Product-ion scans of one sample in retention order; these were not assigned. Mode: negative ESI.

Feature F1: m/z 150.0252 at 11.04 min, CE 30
	58.9931 / 7
	62.9205 / 4
	71.8800 / 6
	78.9986 / 10
	104.0195 / 56
	105.0159 / 100
	122.9501 / 6
	130.0152 / 15
	131.0120 / 23

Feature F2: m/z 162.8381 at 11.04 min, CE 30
	72.9414 / 2
	90.0802 / 2
	92.9947 / 6
	118.9907 / 25
	120.1226 / 2
	142.9910 / 7
	162.8379 / 100

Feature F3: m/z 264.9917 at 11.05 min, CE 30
	68.9942 / 43
	102.9997 / 6
	112.9847 / 100
	130.0166 / 3
	130.9909 / 32
	132.0194 / 2
	133.0163 / 9
	175.0193 / 5
	176.9971 / 4
	178.9927 / 3
	184.9856 / 2
	194.9886 / 31
	201.0158 / 4
	204.9908 / 6
	216.9873 / 7
	218.0313 / 8
	219.0263 / 12
	220.0326 / 2
	221.0328 / 2
	224.9960 / 8
	243.9894 / 2
	244.9822 / 15
	246.0265 / 4
	247.0251 / 7
	264.9908 / 16

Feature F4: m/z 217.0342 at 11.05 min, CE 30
	57.9465 / 1
	59.0120 / 1
	85.0125 / 1
	86.0084 / 5
	87.0050 / 6
	129.0198 / 1
	130.0166 / 1
	131.0123 / 1
	133.0090 / 1
	144.0313 / 2
	152.9959 / 1
	171.0302 / 1
	172.0270 / 4
	176.9970 / 2
	197.0031 / 2
	199.0222 / 3
	200.0194 / 3
	217.0328 / 100

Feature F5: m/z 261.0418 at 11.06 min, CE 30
	129.0198 / 24
	130.0166 / 100
	131.0123 / 61
	216.0390 / 2
	217.0332 / 17
	218.0312 / 26
	219.0268 / 4
	220.9829 / 3
	243.0313 / 10
	244.0258 / 8
	261.0398 / 10

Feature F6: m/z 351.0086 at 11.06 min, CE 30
	132.9901 / 7
	181.0061 / 9
	197.0031 / 15
	198.9983 / 22
	204.2302 / 9
	206.9883 / 38
	218.0310 / 20
	219.0265 / 47
	226.9947 / 87
	246.9992 / 100
	267.0086 / 26
	314.0318 / 11

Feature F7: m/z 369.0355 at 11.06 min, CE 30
	72.9408 / 9
	158.9988 / 7
	170.9857 / 8
	198.9983 / 20
	205.0074 / 38
	216.9904 / 30
	221.0048 / 8
	225.0133 / 56
	226.0153 / 7
	236.9968 / 8
	242.9876 / 15
	244.9824 / 86
	248.9996 / 7
	264.9920 / 100
	284.9978 / 20

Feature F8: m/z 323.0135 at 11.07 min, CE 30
	71.9182 / 7
	163.1202 / 7
	178.9927 / 13
	192.9894 / 27
	198.9980 / 93
	200.8727 / 6
	214.9912 / 6
	216.9904 / 15
	217.9943 / 5
	219.0053 / 100
	222.9812 / 10
	230.9849 / 6
	235.0023 / 6
	239.0136 / 32
	242.9876 / 19
	254.9864 / 10
	258.9797 / 11
	262.9947 / 21
	282.9782 / 31

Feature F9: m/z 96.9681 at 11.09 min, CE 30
	78.9574 / 100
	79.9557 / 7

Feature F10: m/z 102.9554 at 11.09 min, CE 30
	54.1145 / 100
	61.6441 / 79
	68.1449 / 83

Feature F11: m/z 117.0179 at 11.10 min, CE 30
	73.0277 / 100
	75.9773 / 14
	78.9135 / 15
	99.9243 / 49
	114.9173 / 16

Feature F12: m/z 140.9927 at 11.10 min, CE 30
	62.2346 / 54
	70.4133 / 56
	71.4296 / 100
	71.7582 / 57
	75.4474 / 58
	80.0248 / 51
	119.3880 / 54

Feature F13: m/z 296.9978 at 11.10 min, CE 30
	68.9943 / 50
	102.1063 / 4
	112.9837 / 100
	142.9910 / 6
	144.9903 / 15
	162.9977 / 4
	173.0204 / 6
	193.0076 / 6
	213.0136 / 6
	216.9904 / 6
	226.9950 / 6
	228.9901 / 7
	236.9968 / 9
	256.9817 / 20
	276.9883 / 9
	296.9961 / 16

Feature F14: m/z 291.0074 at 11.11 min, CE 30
	70.9640 / 13
	79.9394 / 5
	81.0255 / 5
	129.0198 / 6
	130.0166 / 34
	131.0122 / 29
	144.0313 / 6
	145.0284 / 22
	166.9917 / 11
	186.9968 / 100
	202.9929 / 6
	204.9881 / 13
	207.0042 / 35
	210.9992 / 11
	217.0328 / 8
	218.0310 / 7
	227.0112 / 8
	230.9882 / 15
	241.1976 / 7
	244.0292 / 10
	245.0266 / 11
	250.0014 / 7
	250.9942 / 14
	261.0396 / 10
	270.9796 / 12

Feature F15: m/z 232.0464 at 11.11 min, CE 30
	68.9942 / 5
	87.0051 / 2
	99.9243 / 3
	101.0036 / 5
	102.0036 / 8
	102.9997 / 4
	109.0145 / 2
	112.9848 / 2
	130.0138 / 2
	140.9946 / 2
	164.9957 / 2
	166.9917 / 3
	169.0074 / 2
	182.9878 / 3
	185.8742 / 2
	187.0430 / 2
	187.8707 / 3
	189.0166 / 2
	190.9915 / 5
	192.9898 / 4
	200.0167 / 2
	202.0634 / 2
	204.9881 / 4
	210.9992 / 7
	212.9959 / 4
	213.8684 / 3
	219.0114 / 2
	232.0474 / 100

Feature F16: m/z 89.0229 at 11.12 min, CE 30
	50.5349 / 7
	53.5521 / 7
	54.6351 / 8
	59.0124 / 19
	62.9589 / 8
	75.4114 / 9
	89.0233 / 100

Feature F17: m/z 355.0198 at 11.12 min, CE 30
	72.0683 / 5
	132.9988 / 4
	146.9863 / 5
	188.9969 / 4
	190.9915 / 7
	204.9873 / 16
	210.9994 / 54
	220.9829 / 6
	223.0002 / 4
	228.9901 / 4
	231.0049 / 100
	242.9840 / 5
	249.9977 / 5
	251.0101 / 27
	254.9903 / 8
	266.9879 / 6
	270.9796 / 13
	274.9923 / 10
	275.8983 / 3
	294.9771 / 5

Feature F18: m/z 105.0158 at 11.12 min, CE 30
	60.7591 / 28
	70.8242 / 100
	76.0056 / 35
	83.4493 / 27
	95.7864 / 29

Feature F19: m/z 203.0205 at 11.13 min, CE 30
	116.9948 / 4
	129.0197 / 7
	130.0166 / 21
	131.0123 / 2
	157.0151 / 37
	158.0108 / 100
	173.0269 / 2
	174.0222 / 5
	182.9878 / 10

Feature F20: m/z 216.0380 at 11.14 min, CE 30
	59.0124 / 2
	72.9396 / 2
	85.0125 / 4
	86.0085 / 7
	87.0051 / 5
	103.1108 / 2
	113.0019 / 2
	131.0123 / 3
	133.0090 / 2
	143.0348 / 3
	146.9863 / 5
	152.9959 / 3
	166.9917 / 3
	168.9762 / 2
	171.1003 / 3
	174.9995 / 3
	176.9948 / 4
	194.9862 / 3
	197.0031 / 9
	198.0273 / 3
	199.0223 / 7
	216.0384 / 100

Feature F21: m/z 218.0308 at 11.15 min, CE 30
	86.0084 / 3
	87.0051 / 6
	112.9837 / 1
	130.0152 / 1
	131.0123 / 1
	144.0313 / 1
	145.0284 / 1
	154.9915 / 1
	170.9857 / 1
	172.0273 / 2
	173.0247 / 4
	178.9904 / 1
	198.9983 / 1
	200.0191 / 2
	201.0158 / 1
	218.0310 / 100

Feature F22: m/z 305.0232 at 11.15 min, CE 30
	129.0198 / 4
	130.0165 / 16
	131.0123 / 9
	154.9915 / 9
	173.0267 / 40
	174.0221 / 100
	175.0193 / 47
	178.9927 / 6
	181.0081 / 15
	192.9898 / 5
	201.0131 / 8
	204.9908 / 6
	216.9900 / 12
	218.0310 / 5
	220.9836 / 19
	224.9971 / 9
	236.2821 / 3
	236.9933 / 6
	243.0307 / 10
	244.0292 / 8
	244.9832 / 22
	256.9870 / 3
	261.0436 / 10
	262.0385 / 10
	264.9910 / 15
	286.0411 / 11
	287.0393 / 54
	288.0334 / 40

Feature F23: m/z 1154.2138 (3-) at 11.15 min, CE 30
	378.1428 / 36
	388.2000 / 100
	406.2085 / 26
	560.2452 / 46
	740.3749 / 23
	741.3503 / 37
	833.7450 / 24
	848.0844 / 30
	856.3909 / 31
	872.0782 / 27
	887.0967 / 24
	896.7736 / 25
	900.4016 / 33
	901.4276 / 31
	1039.4901 / 25
	1045.1716 / 25
	1045.4923 / 23
	1045.8451 / 26
	1060.1702 / 32
	1060.4977 / 27
	1066.5173 / 23
	1098.1941 / 26
	1098.5394 / 29
	1098.8502 / 33
	1113.1892 / 36
	1113.5415 / 38
	1119.2023 / 37
	1287.6475 / 24

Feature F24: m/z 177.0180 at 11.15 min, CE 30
	78.9574 / 34
	92.9946 / 78
	113.0007 / 100
	124.8480 / 8
	130.0166 / 9
	131.0137 / 29
	132.0122 / 38
	141.8672 / 21
	147.9630 / 12
	157.0077 / 13

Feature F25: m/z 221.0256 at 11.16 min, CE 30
	58.9931 / 5
	87.0051 / 3
	89.0034 / 28
	92.9947 / 7
	104.9944 / 4
	113.0008 / 5
	131.0125 / 23
	137.0004 / 5
	145.0284 / 7
	154.9915 / 23
	157.0077 / 4
	174.0240 / 39
	175.0191 / 100
	176.0184 / 8
	177.0149 / 4
	180.9922 / 7
	185.8744 / 18
	190.0188 / 5
	191.0140 / 8
	192.9899 / 7
	200.9969 / 9

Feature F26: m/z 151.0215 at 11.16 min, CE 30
	67.0360 / 4
	69.9993 / 19
	92.9267 / 5
	104.0193 / 17
	105.0159 / 100
	122.9501 / 7
	131.0124 / 19

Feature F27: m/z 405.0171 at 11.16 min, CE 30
	175.1511 / 12
	240.9880 / 67
	260.9963 / 100
	262.9664 / 12
	281.0013 / 74
	284.9796 / 19
	344.9757 / 14
	387.0215 / 13

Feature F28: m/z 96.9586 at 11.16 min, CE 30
	78.9574 / 63
	79.9557 / 6
	96.9584 / 100

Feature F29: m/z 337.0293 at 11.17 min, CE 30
	56.0275 / 7
	81.8824 / 7
	92.9207 / 8
	113.1148 / 7
	166.9917 / 13
	173.0377 / 8
	186.9969 / 18
	193.0083 / 51
	204.9881 / 20
	209.0018 / 8
	210.9818 / 11
	213.0142 / 65
	216.9904 / 8
	224.9971 / 8
	228.9901 / 10
	232.9859 / 100
	236.9968 / 18
	252.9899 / 32
	256.9831 / 19
	272.9963 / 8
	277.0145 / 10

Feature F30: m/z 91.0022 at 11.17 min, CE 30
	51.2140 / 90
	56.9296 / 100

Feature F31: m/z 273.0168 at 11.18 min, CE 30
	55.9933 / 8
	62.9873 / 16
	82.8917 / 9
	83.0487 / 60
	92.9938 / 11
	101.0594 / 18
	127.0385 / 15
	129.0198 / 26
	130.0166 / 26
	143.0348 / 22
	144.0313 / 13
	145.0501 / 84
	149.0013 / 12
	164.9957 / 16
	166.9917 / 11
	169.0074 / 100
	189.0141 / 33
	192.9924 / 20
	204.9881 / 23
	212.9994 / 46
	230.0554 / 11
	232.9857 / 76
	252.9889 / 47
	255.1216 / 11
	256.2345 / 10

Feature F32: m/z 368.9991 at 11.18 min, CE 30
	102.1053 / 7
	139.0615 / 7
	198.9983 / 11
	205.0073 / 50
	216.9904 / 27
	219.0053 / 12
	225.0129 / 52
	236.9968 / 10
	240.1388 / 7
	244.9824 / 86
	264.9917 / 100
	269.0061 / 16
	284.9978 / 26
	366.3594 / 8

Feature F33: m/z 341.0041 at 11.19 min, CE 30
	70.0632 / 10
	214.9942 / 3
	216.9905 / 61
	217.9913 / 2
	232.9823 / 6
	234.9989 / 2
	236.9969 / 100
	237.9966 / 4
	254.9903 / 2
	257.0030 / 26
	260.9796 / 8
	277.0057 / 3
	280.9801 / 10
	300.9876 / 5

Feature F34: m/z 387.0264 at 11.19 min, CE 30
	154.9915 / 8
	216.9874 / 31
	222.9975 / 69
	230.9882 / 9
	236.9968 / 15
	243.0055 / 100
	254.9864 / 12
	263.0117 / 54
	266.9879 / 10
	282.9824 / 48
	286.9934 / 19
	382.1146 / 7

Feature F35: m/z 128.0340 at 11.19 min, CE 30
	50.9494 / 73
	52.8255 / 82
	53.4864 / 74
	57.2405 / 63
	59.2778 / 70
	71.8639 / 87
	91.6061 / 76
	119.6979 / 67
	123.6305 / 76
	128.0344 / 100

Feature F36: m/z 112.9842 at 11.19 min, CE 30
	68.9943 / 100
	70.4295 / 6
	112.9837 / 6

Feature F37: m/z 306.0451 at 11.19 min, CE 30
	92.9938 / 3
	130.0167 / 15
	131.0122 / 20
	154.9915 / 3
	173.0271 / 16
	174.0241 / 100
	175.0192 / 98
	178.9927 / 4
	181.0084 / 5
	198.9983 / 3
	201.0131 / 4
	216.9904 / 9
	218.0310 / 6
	219.0268 / 3
	220.9829 / 8
	224.9971 / 4
	226.9950 / 5
	242.9840 / 5
	244.0282 / 13
	244.9825 / 10
	261.0396 / 4
	262.0388 / 18
	263.0352 / 6
	264.9923 / 6
	266.9865 / 20
	287.0391 / 26
	288.0335 / 62
	289.0327 / 22

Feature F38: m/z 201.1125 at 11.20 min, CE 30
	57.0333 / 1
	130.0152 / 2
	139.1113 / 59
	140.1155 / 4
	156.0178 / 3
	157.1216 / 2
	160.9855 / 2
	180.9899 / 4
	183.1029 / 50
	184.1054 / 4
	201.1132 / 100

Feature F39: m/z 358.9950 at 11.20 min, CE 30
	72.0944 / 4
	77.0347 / 3
	94.9771 / 3
	146.9863 / 3
	191.9842 / 3
	201.1105 / 3
	215.0121 / 5
	250.9942 / 4
	254.9860 / 100
	255.9896 / 5
	271.0008 / 4
	274.9923 / 7
	278.9885 / 8
	289.7477 / 3
	298.9917 / 4
	314.0318 / 3
	338.9895 / 4
	358.9966 / 4

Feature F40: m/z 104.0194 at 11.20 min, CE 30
	56.2577 / 38
	63.4038 / 31
	70.4363 / 100
	90.1078 / 29
	102.4044 / 33

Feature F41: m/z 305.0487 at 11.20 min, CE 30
	126.0260 / 2
	130.0166 / 15
	131.0123 / 11
	154.9915 / 6
	173.0269 / 40
	174.0242 / 100
	175.0193 / 44
	178.9927 / 4
	181.0073 / 12
	192.9898 / 7
	201.0131 / 8
	204.9908 / 5
	216.9896 / 18
	218.0310 / 3
	220.9827 / 18
	224.9971 / 7
	236.9933 / 9
	240.9917 / 3
	243.0307 / 11
	244.0289 / 11
	244.9830 / 27
	261.0431 / 12
	262.0380 / 15
	264.9901 / 19
	284.9978 / 6
	286.0409 / 14
	287.0389 / 51
	288.0331 / 38

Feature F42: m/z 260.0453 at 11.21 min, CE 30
	128.0236 / 5
	129.0198 / 60
	130.0166 / 100
	131.0122 / 29
	154.9917 / 4
	174.9972 / 4
	192.9898 / 3
	216.0383 / 12
	217.0327 / 28
	218.0309 / 9
	220.9829 / 6
	240.9868 / 3
	242.0351 / 8
	243.0303 / 13
	260.0465 / 8

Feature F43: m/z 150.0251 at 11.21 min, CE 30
	59.9637 / 6
	92.9267 / 9
	104.0195 / 69
	105.0156 / 100
	106.9552 / 6
	130.0166 / 21
	131.0123 / 26

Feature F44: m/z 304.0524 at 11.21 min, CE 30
	120.0440 / 10
	129.0198 / 8
	130.0152 / 18
	154.9915 / 12
	172.0296 / 18
	173.0268 / 79
	174.0242 / 100
	175.0189 / 24
	178.9927 / 14
	181.0060 / 11
	198.9983 / 21
	201.0131 / 16
	216.9919 / 26
	219.0053 / 14
	220.9832 / 27
	223.0002 / 8
	224.9971 / 13
	236.9968 / 11
	242.0348 / 9
	243.0307 / 11
	244.9830 / 32
	261.0396 / 12
	264.9904 / 28
	282.9823 / 19
	283.9828 / 9
	285.0435 / 11
	286.0416 / 47
	287.0393 / 70

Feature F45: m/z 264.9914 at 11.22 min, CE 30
	61.9468 / 3
	68.9942 / 47
	102.9997 / 15
	112.9847 / 100
	116.9957 / 4
	130.0166 / 8
	130.9908 / 46
	132.0208 / 5
	133.0163 / 19
	174.0221 / 6
	175.0193 / 7
	176.9971 / 5
	178.9927 / 10
	181.0060 / 6
	194.9887 / 34
	204.9908 / 13
	216.9902 / 19
	218.0333 / 15
	219.0267 / 22
	220.0326 / 7
	221.0297 / 7
	224.9971 / 10
	243.9895 / 8
	244.9823 / 31
	246.0301 / 7
	247.0214 / 11
	264.9911 / 38

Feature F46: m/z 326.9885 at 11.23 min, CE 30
	71.8806 / 6
	92.9947 / 3
	94.9639 / 3
	134.0231 / 6
	203.0121 / 3
	223.0191 / 4
	238.9922 / 3
	242.9875 / 100
	246.9993 / 3
	262.9907 / 5
	266.9867 / 30
	286.9934 / 12
	307.0050 / 4
	326.9869 / 7

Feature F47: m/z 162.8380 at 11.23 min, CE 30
	92.9947 / 4
	94.9929 / 2
	103.0007 / 2
	118.9906 / 26
	124.0854 / 2
	142.9926 / 5
	162.8379 / 100

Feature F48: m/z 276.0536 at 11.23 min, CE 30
	129.0198 / 7
	130.0153 / 75
	131.0123 / 100
	143.0348 / 4
	144.0314 / 34
	145.0285 / 42
	192.9875 / 28
	212.9959 / 4
	214.9942 / 4
	216.9904 / 5
	231.0482 / 6
	232.0473 / 27
	233.0436 / 13
	236.9968 / 8
	244.0256 / 3
	245.0266 / 4
	254.9864 / 7
	255.9896 / 2
	257.0027 / 4
	258.0414 / 7
	259.0390 / 4
	276.0549 / 8

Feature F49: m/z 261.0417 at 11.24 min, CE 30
	129.0198 / 25
	130.0166 / 100
	131.0122 / 60
	216.0387 / 2
	217.0356 / 17
	218.0308 / 23
	219.0264 / 4
	220.9834 / 3
	240.9881 / 2
	243.0302 / 9
	244.0287 / 8
	261.0430 / 9

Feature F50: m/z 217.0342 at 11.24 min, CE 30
	85.0125 / 1
	86.0085 / 7
	87.0051 / 6
	130.0152 / 1
	131.0123 / 1
	143.0348 / 1
	144.0313 / 1
	146.9862 / 1
	152.9959 / 1
	171.0302 / 1
	172.0271 / 5
	176.9970 / 2
	197.0031 / 3
	199.0249 / 2
	200.0199 / 3
	217.0328 / 100

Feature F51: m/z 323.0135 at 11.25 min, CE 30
	92.9947 / 21
	101.0469 / 7
	178.9927 / 17
	192.9876 / 32
	198.9980 / 89
	216.9874 / 16
	219.0052 / 100
	222.9812 / 13
	239.0133 / 46
	242.9876 / 24
	254.9864 / 7
	258.9797 / 8
	262.9947 / 21
	282.9824 / 31
	303.0086 / 7

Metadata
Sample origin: Homo sapiens
MS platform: Agilent 6545 QTOF
Preparation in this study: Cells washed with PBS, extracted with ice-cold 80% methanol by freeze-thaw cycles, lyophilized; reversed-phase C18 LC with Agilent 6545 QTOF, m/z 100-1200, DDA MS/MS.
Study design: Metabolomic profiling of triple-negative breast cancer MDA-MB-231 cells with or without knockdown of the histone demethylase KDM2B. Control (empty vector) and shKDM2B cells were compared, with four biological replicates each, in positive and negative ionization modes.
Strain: MDA-MB-231
Genotype: KDM2B knockdown (shKDM2B)
Material: breast cancer cells
Extract: 80% methanol
Study: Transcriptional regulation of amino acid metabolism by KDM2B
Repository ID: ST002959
